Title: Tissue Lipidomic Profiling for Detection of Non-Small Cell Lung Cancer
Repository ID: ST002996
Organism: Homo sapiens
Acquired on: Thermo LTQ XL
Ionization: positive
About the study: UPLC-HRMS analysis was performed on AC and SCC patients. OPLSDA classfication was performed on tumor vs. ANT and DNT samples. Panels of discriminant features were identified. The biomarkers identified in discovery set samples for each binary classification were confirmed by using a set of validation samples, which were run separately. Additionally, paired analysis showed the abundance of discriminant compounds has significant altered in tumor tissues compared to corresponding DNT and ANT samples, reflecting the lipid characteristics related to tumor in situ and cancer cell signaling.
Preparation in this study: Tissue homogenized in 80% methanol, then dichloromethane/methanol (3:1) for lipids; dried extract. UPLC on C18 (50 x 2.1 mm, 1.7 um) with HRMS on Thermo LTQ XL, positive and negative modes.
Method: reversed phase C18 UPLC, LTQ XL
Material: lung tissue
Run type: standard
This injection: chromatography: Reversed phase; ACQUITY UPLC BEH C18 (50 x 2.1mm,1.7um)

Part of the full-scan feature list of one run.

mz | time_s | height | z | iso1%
507.2717 | 203 | 1.8e5 | - | -
285.3343 | 203 | 1.6e5 | - | -
121.0762 | 203 | 1.5e5 | - | -
632.6327 | 203 | 1.2e5 | - | -
313.3656 | 204 | 1.9e5 | - | -
256.2996 | 204 | 1.7e5 | - | -
176.1069 | 204 | 1.6e5 | - | -
629.6185 | 204 | 1.5e5 | - | -
331.3399 | 204 | 1.4e5 | - | -
679.7560 | 205 | 3.5e5 | - | -
420.2139 | 205 | 2.2e5 | - | -
500.3926 | 205 | 2.1e5 | - | -
195.1855 | 205 | 2.0e5 | - | -
410.3472 | 205 | 1.9e5 | - | -
382.3312 | 205 | 1.8e5 | - | -
152.1069 | 205 | 1.7e5 | - | -
201.1485 | 205 | 1.7e5 | - | -
592.8734 | 205 | 1.6e5 | - | -
458.2803 | 205 | 1.5e5 | - | -
135.1168 | 205 | 1.4e5 | - | -
340.3765 | 205 | 1.4e5 | - | -
114.0552 | 205 | 1.3e5 | - | -
900.3302 | 206 | 2.3e5 | - | -
570.4569 | 206 | 2.0e5 | - | -
188.1280 | 206 | 1.9e5 | - | -
451.3220 | 206 | 1.7e5 | - | -
445.4268 | 206 | 1.5e5 | - | -
246.2427 | 206 | 1.4e5 | - | -
406.3008 | 206 | 1.3e5 | - | -
350.2662 | 208 | 3.6e5 | - | -
392.3133 | 208 | 1.7e5 | - | -
436.3409 | 208 | 1.7e5 | - | -
175.0865 | 208 | 1.4e5 | - | -
350.3263 | 208 | 1.4e5 | - | -
325.1128 | 208 | 1.3e5 | - | -
246.1011 | 208 | 1.3e5 | - | -
680.0073 | 209 | 3.1e5 | - | -
212.1181 | 209 | 1.9e5 | - | -
629.1944 | 209 | 1.1e5 | - | -
653.4399 | 210 | 3.1e5 | - | -
684.4826 | 210 | 2.6e5 | - | -
675.4227 | 210 | 1.8e5 | - | -
242.2112 | 210 | 1.7e5 | - | -
374.3027 | 210 | 1.7e5 | - | -
154.0049 | 210 | 1.6e5 | - | -
379.3011 | 210 | 1.5e5 | - | -
408.3082 | 210 | 1.3e5 | - | -
730.5442 | 210 | 1.3e5 | - | -
712.5155 | 211 | 2.9e5 | 1 | 63
694.2666 | 211 | 2.8e5 | - | -
519.3674 | 211 | 2.6e5 | - | -
587.5114 | 211 | 2.0e5 | - | -
920.0117 | 211 | 1.4e5 | - | -
207.1379 | 211 | 1.4e5 | - | -
139.0753 | 211 | 1.2e5 | - | -
698.4989 | 212 | 2.6e5 | - | -
195.1379 | 212 | 2.2e5 | - | -
547.5194 | 212 | 2.1e5 | - | -
738.5289 | 212 | 1.9e5 | - | -
357.3555 | 212 | 1.7e5 | - | -
554.1753 | 212 | 1.7e5 | - | -
694.5186 | 214 | 3.1e5 | - | -
379.3373 | 214 | 3.0e5 | - | -
526.4309 | 214 | 2.3e5 | - | -
377.2179 | 214 | 2.2e5 | - | -
341.3050 | 214 | 1.9e5 | - | -
237.1847 | 214 | 1.6e5 | - | -
327.2011 | 214 | 1.4e5 | - | -
278.2476 | 214 | 1.3e5 | - | -
337.3292 | 215 | 2.1e5 | - | -
328.2844 | 215 | 1.8e5 | - | -
133.1012 | 215 | 1.4e5 | - | -
526.3326 | 215 | 1.3e5 | - | -
361.3657 | 216 | 1.6e5 | - | -
452.3941 | 216 | 1.3e5 | - | -
708.7772 | 217 | 3.7e5 | - | -
133.0760 | 217 | 2.3e5 | - | -
549.1488 | 217 | 2.1e5 | - | -
211.1328 | 217 | 1.9e5 | - | -
708.5275 | 217 | 1.9e5 | 2 | 140
512.5037 | 217 | 1.7e5 | - | -
435.3637 | 217 | 1.5e5 | - | -
204.1131 | 217 | 1.2e5 | - | -
146.0811 | 217 | 1.1e5 | - | -
624.1629 | 218 | 3.8e5 | 1 | 59
770.6131 | 218 | 3.7e5 | - | -
414.2695 | 218 | 2.3e5 | - | -
222.1336 | 218 | 1.7e5 | - | -
340.3935 | 218 | 1.6e5 | - | -
436.3410 | 218 | 1.5e5 | - | -
179.0925 | 218 | 1.4e5 | - | -
457.4357 | 219 | 4.0e5 | - | -
408.3083 | 219 | 1.5e5 | - | -
339.2892 | 219 | 1.4e5 | - | -
212.2008 | 219 | 1.3e5 | - | -
121.0861 | 221 | 1.6e5 | - | -
172.0967 | 221 | 1.6e5 | - | -
355.2836 | 221 | 1.4e5 | - | -
113.0600 | 221 | 1.4e5 | - | -
796.5671 | 221 | 1.3e5 | - | -
792.5944 | 221 | 1.3e5 | - | -
241.2160 | 221 | 1.3e5 | - | -
255.2317 | 221 | 1.2e5 | - | -
470.4403 | 222 | 2.6e5 | - | -
723.7889 | 222 | 2.3e5 | - | -
176.0818 | 222 | 2.1e5 | - | -
595.1362 | 222 | 2.1e5 | - | -
153.1385 | 222 | 1.6e5 | - | -
796.6289 | 223 | 3.8e5 | - | -
480.3528 | 223 | 1.7e5 | - | -
268.2634 | 223 | 1.5e5 | - | -
815.4909 | 223 | 1.4e5 | - | -
193.0971 | 223 | 1.3e5 | - | -
151.0352 | 223 | 1.2e5 | - | -
723.5382 | 224 | 2.9e5 | - | -
614.8866 | 224 | 2.0e5 | - | -
153.0909 | 224 | 1.8e5 | - | -
212.1181 | 224 | 1.7e5 | - | -
460.2693 | 224 | 1.6e5 | - | -
183.1379 | 224 | 1.6e5 | - | -
193.1222 | 224 | 1.5e5 | - | -
241.1797 | 224 | 1.1e5 | - | -
505.4211 | 225 | 2.7e5 | - | -
458.4393 | 225 | 1.9e5 | - | -
157.0971 | 225 | 1.5e5 | - | -
723.2877 | 226 | 3.4e5 | - | -
197.1535 | 226 | 1.4e5 | - | -
132.1383 | 228 | 1.8e5 | - | -
322.2949 | 228 | 1.5e5 | - | -
201.1484 | 228 | 1.3e5 | - | -
283.2629 | 229 | 2.1e5 | - | -
504.3194 | 229 | 2.0e5 | - | -
503.4416 | 229 | 1.6e5 | - | -
173.0783 | 229 | 1.6e5 | - | -
128.0819 | 230 | 2.6e5 | - | -
312.1916 | 230 | 2.3e5 | - | -
737.5463 | 230 | 2.1e5 | 2 | 127
771.6162 | 230 | 1.9e5 | - | -
246.2426 | 230 | 1.8e5 | - | -
281.2472 | 230 | 1.8e5 | - | -
179.0924 | 230 | 1.3e5 | - | -
675.4218 | 231 | 3.5e5 | - | -
414.4301 | 231 | 3.5e5 | - | -
434.3237 | 231 | 3.3e5 | - | -
424.3000 | 231 | 2.8e5 | - | -
697.4778 | 231 | 2.4e5 | - | -
735.4934 | 231 | 2.3e5 | - | -
121.0762 | 231 | 2.2e5 | - | -
790.6708 | 231 | 2.1e5 | - | -
640.1941 | 231 | 2.1e5 | - | -
241.2160 | 231 | 1.7e5 | - | -
140.0705 | 231 | 1.3e5 | - | -
681.4819 | 231 | 1.3e5 | - | -
340.3766 | 231 | 1.2e5 | - | -
737.7983 | 232 | 3.1e5 | - | -
797.6320 | 232 | 2.5e5 | - | -
592.8730 | 232 | 1.7e5 | - | -
750.5607 | 232 | 1.5e5 | - | -
160.0967 | 232 | 1.5e5 | - | -
145.0759 | 232 | 1.5e5 | - | -
168.1018 | 232 | 1.4e5 | - | -
133.0972 | 233 | 2.7e5 | - | -
691.3965 | 233 | 2.5e5 | - | -
752.3084 | 233 | 2.2e5 | - | -
183.1128 | 233 | 1.6e5 | - | -
256.2995 | 233 | 1.5e5 | - | -
135.1168 | 233 | 1.5e5 | - | -
817.2584 | 236 | 2.2e5 | - | -
367.1211 | 236 | 1.7e5 | - | -
176.1069 | 236 | 1.6e5 | - | -
818.6105 | 236 | 1.2e5 | - | -
143.1178 | 237 | 1.7e5 | - | -
730.5452 | 237 | 1.7e5 | - | -
791.2468 | 237 | 1.5e5 | - | -
152.1182 | 237 | 1.5e5 | - | -
357.3556 | 237 | 1.4e5 | - | -
146.0923 | 238 | 2.4e5 | - | -
752.0575 | 238 | 2.0e5 | 2 | 123
172.1694 | 238 | 1.9e5 | - | -
466.5345 | 238 | 1.7e5 | - | -
281.2473 | 238 | 1.5e5 | - | -
225.1483 | 239 | 1.4e5 | - | -
614.8866 | 239 | 1.2e5 | - | -
152.1069 | 241 | 1.6e5 | - | -
450.3574 | 241 | 1.5e5 | - | -
246.1014 | 241 | 1.4e5 | - | -
193.1084 | 241 | 1.4e5 | - | -
149.1073 | 241 | 1.2e5 | - | -
186.2216 | 241 | 1.1e5 | - | -
121.1243 | 242 | 2.6e5 | - | -
767.0693 | 242 | 2.4e5 | - | -
744.5608 | 242 | 2.3e5 | - | -
146.0712 | 242 | 1.8e5 | - | -
146.1175 | 242 | 1.5e5 | - | -
133.1011 | 242 | 1.4e5 | - | -
157.0971 | 242 | 1.4e5 | - | -
361.3655 | 242 | 1.4e5 | - | -
168.1018 | 242 | 1.3e5 | - | -
310.2738 | 242 | 1.3e5 | - | -
110.0604 | 243 | 2.5e5 | - | -
